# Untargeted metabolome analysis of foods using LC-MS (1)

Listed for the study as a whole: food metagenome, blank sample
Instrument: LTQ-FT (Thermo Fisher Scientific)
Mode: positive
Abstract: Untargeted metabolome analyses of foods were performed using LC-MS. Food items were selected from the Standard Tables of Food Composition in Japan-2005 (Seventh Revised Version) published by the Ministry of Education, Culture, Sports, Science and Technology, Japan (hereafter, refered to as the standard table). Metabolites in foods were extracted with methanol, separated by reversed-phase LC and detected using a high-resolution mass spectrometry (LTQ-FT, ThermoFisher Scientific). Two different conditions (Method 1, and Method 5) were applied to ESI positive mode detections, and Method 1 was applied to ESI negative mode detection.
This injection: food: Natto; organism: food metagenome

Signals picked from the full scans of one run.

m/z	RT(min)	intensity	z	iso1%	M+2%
390.198	10.36	8.0e5	1	15	-
705.185	10.95	1.6e6	1	22	4
543.131	11.11	2.2e7	1	15	4
1047.302	11.11	2.4e6	1	34	12
522.203	11.14	1.2e6	1	15	2
627.093	11.22	2.2e6	-	-	-
711.055	11.30	8.8e5	1	15	18
381.079	11.42	1.4e6	1	10	6
302.244	11.46	8.7e5	1	16	-
274.187	11.49	1.3e6	1	9	-
446.261	11.53	9.9e5	1	19	-
652.229	11.62	8.8e5	1	24	6
490.176	11.64	1.3e6	1	16	3
504.192	11.69	2.6e6	1	19	3
602.313	11.72	1.2e6	1	22	5
260.197	11.74	1.7e6	1	12	-
514.298	11.89	1.0e6	1	22	-
288.203	11.94	4.7e6	1	10	-
405.281	12.21	3.7e6	1	13	1
455.187	12.36	1.1e6	1	18	-
616.304	12.41	8.3e5	1	25	6
518.282	12.52	9.0e5	1	23	-
246.145	12.59	1.3e6	1	12	-
545.304	12.59	1.2e6	1	24	5
446.260	12.68	1.1e6	1	21	-
521.271	12.70	1.1e6	1	28	4
657.355	12.76	6.2e6	1	25	4
329.182	12.76	1.9e6	2	27	-
219.134	12.81	1.7e6	1	11	-
501.230	12.81	1.1e6	1	23	-
248.647	12.92	1.1e6	2	29	-
496.287	12.94	3.9e6	1	19	3
310.176	12.94	1.4e6	1	16	-
622.254	13.09	1.1e6	1	23	4
247.128	13.25	8.8e5	1	14	-
616.341	13.32	2.3e6	1	26	6
570.275	13.32	1.3e6	2	51	-
260.196	13.32	1.0e6	-	-	-
375.187	13.34	9.9e5	-	-	-
246.145	13.34	9.2e5	-	-	-
